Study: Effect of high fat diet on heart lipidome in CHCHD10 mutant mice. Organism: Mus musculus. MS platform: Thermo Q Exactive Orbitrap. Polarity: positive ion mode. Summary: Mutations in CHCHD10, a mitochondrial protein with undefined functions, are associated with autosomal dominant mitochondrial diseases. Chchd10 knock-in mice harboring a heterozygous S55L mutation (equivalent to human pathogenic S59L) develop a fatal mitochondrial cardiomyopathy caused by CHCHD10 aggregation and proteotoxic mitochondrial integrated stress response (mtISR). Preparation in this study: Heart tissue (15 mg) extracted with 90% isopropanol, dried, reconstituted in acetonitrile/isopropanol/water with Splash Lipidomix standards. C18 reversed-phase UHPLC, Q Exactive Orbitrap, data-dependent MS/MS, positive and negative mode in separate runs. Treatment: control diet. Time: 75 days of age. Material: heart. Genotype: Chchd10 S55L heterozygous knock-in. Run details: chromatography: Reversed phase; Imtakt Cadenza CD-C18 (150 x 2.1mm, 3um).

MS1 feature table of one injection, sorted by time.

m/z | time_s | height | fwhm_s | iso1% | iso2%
413.266 | 640 | 5.8e5 | 20 | 26 | 4
340.393 | 641 | 2.8e6 | 14 | 26 | 3
774.563 | 641 | 4.0e5 | 11 | 46 | -
326.378 | 650 | 8.7e5 | 11 | 26 | 2
567.380 | 650 | 3.6e5 | 10 | 39 | -
571.413 | 651 | 3.0e5 | 10 | 37 | -
593.395 | 653 | 5.2e5 | 10 | 32 | 8
393.297 | 656 | 1.1e6 | 15 | 23 | 4
860.543 | 664 | 3.5e5 | 11 | 56 | 18
606.449 | 667 | 3.0e5 | 12 | 38 | 8
580.433 | 672 | 8.7e5 | 11 | 33 | 7
473.318 | 675 | 1.1e6 | 11 | 34 | 6
574.438 | 675 | 3.1e5 | 10 | 39 | 8
836.543 | 685 | 7.3e5 | 14 | 53 | 18
841.498 | 685 | 4.4e5 | 14 | 49 | 16
819.516 | 685 | 2.3e5 | 12 | 51 | 14
925.519 | 686 | 1.4e6 | 11 | 50 | 15
947.501 | 686 | 6.7e5 | 11 | 47 | 15
969.483 | 686 | 2.6e5 | 11 | 55 | 16
599.503 | 686 | 2.4e5 | 12 | 37 | 13
942.546 | 687 | 3.1e5 | 12 | 51 | 19
656.509 | 692 | 2.3e5 | 21 | 41 | -
767.482 | 707 | 3.2e5 | 11 | 48 | 11
762.528 | 707 | 3.0e5 | 11 | 48 | 17
337.273 | 711 | 2.4e5 | 18 | 25 | -
370.404 | 713 | 2.4e6 | 17 | 27 | 4
812.543 | 713 | 3.2e5 | 11 | 48 | 15
886.558 | 713 | 3.0e5 | 11 | 54 | 18
802.594 | 713 | 2.4e5 | 15 | 48 | -
776.578 | 715 | 2.8e5 | 18 | 51 | 13
856.511 | 716 | 2.2e6 | 12 | 54 | 16
878.493 | 716 | 6.0e5 | 12 | 59 | 17
900.475 | 716 | 2.6e5 | 13 | 52 | 18
606.475 | 717 | 9.7e5 | 11 | 36 | 8
628.457 | 718 | 2.7e5 | 10 | 39 | 7
852.553 | 727 | 3.9e5 | 16 | 63 | 20
882.527 | 727 | 2.2e5 | 15 | 57 | 25
776.231 | 728 | 4.1e5 | 14 | 70 | 54
802.536 | 731 | 2.3e5 | 13 | 56 | 17
702.506 | 732 | 4.7e5 | 12 | 45 | 11
337.273 | 734 | 1.5e6 | 11 | 22 | 3
771.516 | 734 | 8.1e5 | 13 | 46 | 13
788.542 | 735 | 1.8e6 | 12 | 47 | 12
793.498 | 735 | 1.5e6 | 13 | 44 | 14
815.479 | 735 | 5.9e5 | 15 | 43 | -
809.466 | 735 | 2.2e5 | 15 | 46 | 16
594.448 | 741 | 3.6e5 | 10 | 40 | -
676.490 | 741 | 2.5e5 | 17 | - | -
802.594 | 744 | 1.1e6 | 11 | 45 | 12
422.293 | 745 | 4.1e5 | 11 | 24 | -
862.557 | 745 | 2.4e5 | 10 | 71 | -
497.315 | 745 | 2.3e5 | 11 | - | -
576.464 | 746 | 5.2e5 | 7 | 12 | -
335.257 | 746 | 3.1e5 | 10 | - | -
360.323 | 747 | 1.5e6 | 11 | 24 | -
303.304 | 747 | 1.2e6 | 10 | 20 | -
282.278 | 747 | 5.7e5 | 11 | 17 | -
312.325 | 747 | 3.5e5 | 13 | - | -
355.367 | 747 | 3.2e5 | 11 | - | -
650.662 | 747 | 3.1e5 | 6 | - | -
268.263 | 747 | 2.9e5 | 11 | - | -
296.294 | 747 | 2.9e5 | 7 | - | -
339.288 | 747 | 2.5e5 | 13 | 25 | -
697.655 | 747 | 2.2e5 | 11 | 66 | -
547.518 | 749 | 6.6e5 | 10 | 45 | -
649.659 | 749 | 4.3e5 | 8 | - | -
832.510 | 750 | 4.3e6 | 12 | 51 | 16
854.492 | 750 | 1.2e6 | 12 | 56 | -
876.474 | 751 | 4.9e5 | 13 | - | -
752.521 | 751 | 4.6e5 | 15 | 42 | -
441.297 | 751 | 3.3e5 | 60 | - | -
512.466 | 756 | 4.0e5 | 13 | - | -
419.315 | 757 | 5.6e5 | 51 | - | -
612.162 | 757 | 3.2e5 | 16 | 51 | 38
826.594 | 760 | 5.4e5 | 11 | 55 | 14
905.513 | 760 | 2.7e5 | 13 | 54 | -
623.503 | 760 | 2.4e5 | 13 | 44 | -
901.561 | 760 | 2.2e5 | 11 | 35 | 9
800.578 | 761 | 4.6e5 | 12 | 50 | -
858.526 | 761 | 2.5e5 | 21 | 55 | -
620.491 | 763 | 4.9e5 | 12 | 41 | 5
850.535 | 763 | 2.7e5 | 20 | 56 | 22
828.552 | 764 | 2.3e6 | 28 | 53 | 15
778.537 | 766 | 6.2e5 | 16 | 52 | -
552.196 | 766 | 2.9e5 | 13 | 49 | 34
824.578 | 766 | 2.4e5 | 15 | 50 | -
576.465 | 768 | 3.6e5 | 13 | 32 | -
802.594 | 769 | 6.1e5 | 13 | 47 | -
612.162 | 775 | 3.2e5 | 12 | 57 | 41
728.521 | 777 | 8.5e5 | 13 | 47 | 13
808.511 | 777 | 6.3e5 | 17 | 49 | 16
821.531 | 780 | 4.7e5 | 12 | 48 | 21
865.495 | 780 | 3.9e5 | 12 | 48 | 15
838.558 | 782 | 1.6e6 | 11 | 52 | 15
843.513 | 782 | 9.8e5 | 12 | 48 | 15
900.552 | 782 | 7.4e5 | 12 | 55 | 16
339.289 | 782 | 5.3e5 | 11 | 21 | -
385.273 | 782 | 3.7e5 | 11 | 27 | -
869.371 | 783 | 1.2e6 | 11 | 62 | 20
891.353 | 783 | 7.4e5 | 11 | 61 | 20
970.492 | 783 | 6.1e5 | 11 | 88 | 32
886.398 | 783 | 4.7e5 | 11 | 62 | 20
907.327 | 783 | 4.6e5 | 11 | 60 | 28
956.476 | 783 | 3.1e5 | 10 | 51 | 16
949.516 | 785 | 4.1e5 | 16 | 50 | 17
927.534 | 786 | 7.6e5 | 16 | 52 | 18
702.506 | 786 | 5.6e5 | 15 | 42 | 12
312.325 | 790 | 2.1e6 | 12 | 22 | 2
1169.714 | 790 | 4.1e5 | 12 | 72 | 29
1191.694 | 790 | 2.5e5 | 12 | 64 | 23
854.568 | 790 | 2.2e5 | 15 | 62 | -
754.536 | 791 | 1.5e6 | 16 | 45 | 13
1153.719 | 795 | 1.5e6 | 11 | 65 | 24
1175.700 | 795 | 7.2e5 | 12 | 69 | 25
827.537 | 795 | 3.3e5 | 12 | - | -
717.553 | 797 | 4.0e5 | 13 | 46 | 10
800.577 | 797 | 3.0e5 | 24 | 46 | -
858.526 | 804 | 3.4e5 | 16 | 60 | -
831.571 | 804 | 2.3e5 | 13 | 36 | -
311.257 | 807 | 4.1e5 | 14 | 22 | -
769.497 | 808 | 7.9e5 | 13 | 50 | -
764.543 | 808 | 7.2e5 | 13 | 42 | -
747.515 | 808 | 5.0e5 | 14 | 50 | 14
791.479 | 808 | 3.3e5 | 13 | 49 | -
826.592 | 808 | 2.4e5 | 27 | 49 | -
800.518 | 811 | 7.0e5 | 13 | 56 | -
1179.733 | 812 | 4.1e5 | 13 | 73 | -
814.557 | 814 | 6.3e5 | 13 | 58 | 17
819.512 | 814 | 5.3e5 | 12 | 47 | 17
797.531 | 814 | 2.6e5 | 11 | 63 | -
361.273 | 814 | 2.4e5 | 11 | 29 | -
452.518 | 816 | 6.4e5 | 11 | 32 | -
628.612 | 816 | 5.1e5 | 12 | 49 | 14
876.548 | 817 | 2.7e6 | 11 | 57 | -
608.463 | 817 | 1.8e6 | 13 | 39 | 9
884.540 | 818 | 1.6e6 | 16 | 59 | 20
802.533 | 818 | 1.1e6 | 12 | 52 | -
892.522 | 818 | 6.6e5 | 11 | 56 | 31
907.524 | 818 | 3.6e5 | 17 | 34 | -
818.507 | 818 | 2.2e5 | 11 | - | -
961.526 | 819 | 4.7e5 | 11 | 47 | 19
786.504 | 820 | 8.2e5 | 13 | 43 | 13
927.494 | 822 | 3.1e5 | 12 | 79 | -
313.273 | 822 | 2.3e5 | 13 | 24 | -
774.564 | 822 | 2.2e5 | 13 | 48 | -
826.533 | 823 | 1.9e6 | 26 | 55 | -
883.530 | 823 | 5.5e5 | 12 | - | -
326.341 | 823 | 4.6e5 | 12 | 26 | -
900.557 | 824 | 1.4e6 | 12 | 53 | 23
905.513 | 824 | 9.1e5 | 12 | 70 | -
623.502 | 824 | 8.7e5 | 12 | 46 | 11
788.542 | 824 | 5.2e5 | 13 | 60 | -
599.502 | 824 | 4.4e5 | 13 | 47 | -
793.497 | 824 | 3.7e5 | 11 | 52 | -
836.520 | 828 | 5.7e5 | 13 | 54 | 17
675.542 | 829 | 5.2e6 | 14 | 41 | 10
880.582 | 829 | 1.1e6 | 16 | 57 | 21
697.524 | 830 | 7.4e5 | 14 | 44 | -
678.505 | 834 | 1.7e6 | 15 | 42 | 12
926.573 | 834 | 7.3e5 | 12 | 62 | 19
931.528 | 834 | 4.8e5 | 12 | 56 | 22
909.546 | 834 | 2.5e5 | 13 | 57 | 24
649.517 | 835 | 4.2e5 | 14 | 50 | 19
842.507 | 836 | 5.2e5 | 25 | 57 | 26
902.472 | 836 | 3.3e5 | 12 | 51 | 25
1020.789 | 836 | 2.3e5 | 13 | 53 | 27
885.480 | 836 | 2.3e5 | 9 | - | -
811.483 | 837 | 1.1e6 | 12 | 48 | 18
755.517 | 837 | 8.6e5 | 9 | 51 | 19
879.463 | 837 | 2.8e5 | 11 | 46 | -
773.530 | 838 | 4.4e6 | 12 | 50 | 13
337.273 | 838 | 4.3e6 | 12 | 22 | 3
874.650 | 838 | 4.0e5 | 12 | 55 | 17
339.288 | 840 | 4.6e6 | 12 | 25 | 2
782.558 | 840 | 2.4e6 | 14 | 19 | -
817.494 | 840 | 2.0e6 | 12 | 57 | 21
803.536 | 840 | 6.9e5 | 14 | - | -
546.487 | 840 | 3.9e5 | 43 | - | -
833.468 | 840 | 2.9e5 | 13 | 50 | 22
798.562 | 840 | 2.5e5 | 14 | 40 | -
762.504 | 841 | 7.6e5 | 14 | 53 | 18
590.480 | 841 | 4.7e5 | 13 | 42 | -
494.565 | 841 | 3.6e5 | 12 | 30 | -
804.611 | 842 | 2.5e5 | 27 | - | -
824.578 | 842 | 2.3e5 | 9 | - | -
852.475 | 843 | 5.6e5 | 11 | - | -
726.501 | 844 | 3.7e5 | 12 | 50 | -
846.459 | 844 | 2.9e5 | 13 | 60 | -
704.520 | 845 | 4.1e6 | 27 | 40 | 11
800.578 | 845 | 3.0e5 | 15 | 45 | -
826.591 | 847 | 4.5e5 | 37 | 44 | -
852.249 | 847 | 4.0e5 | 9 | - | -
874.555 | 847 | 2.5e5 | 13 | - | -
1040.484 | 847 | 2.2e5 | 4 | - | -
850.249 | 848 | 6.7e5 | 9 | - | -
912.510 | 848 | 3.1e5 | 14 | 69 | -
739.514 | 849 | 8.0e5 | 12 | - | -
728.521 | 849 | 6.1e5 | 21 | - | -
434.760 | 849 | 4.3e5 | 6 | - | -
723.538 | 850 | 4.3e6 | 13 | 44 | 13
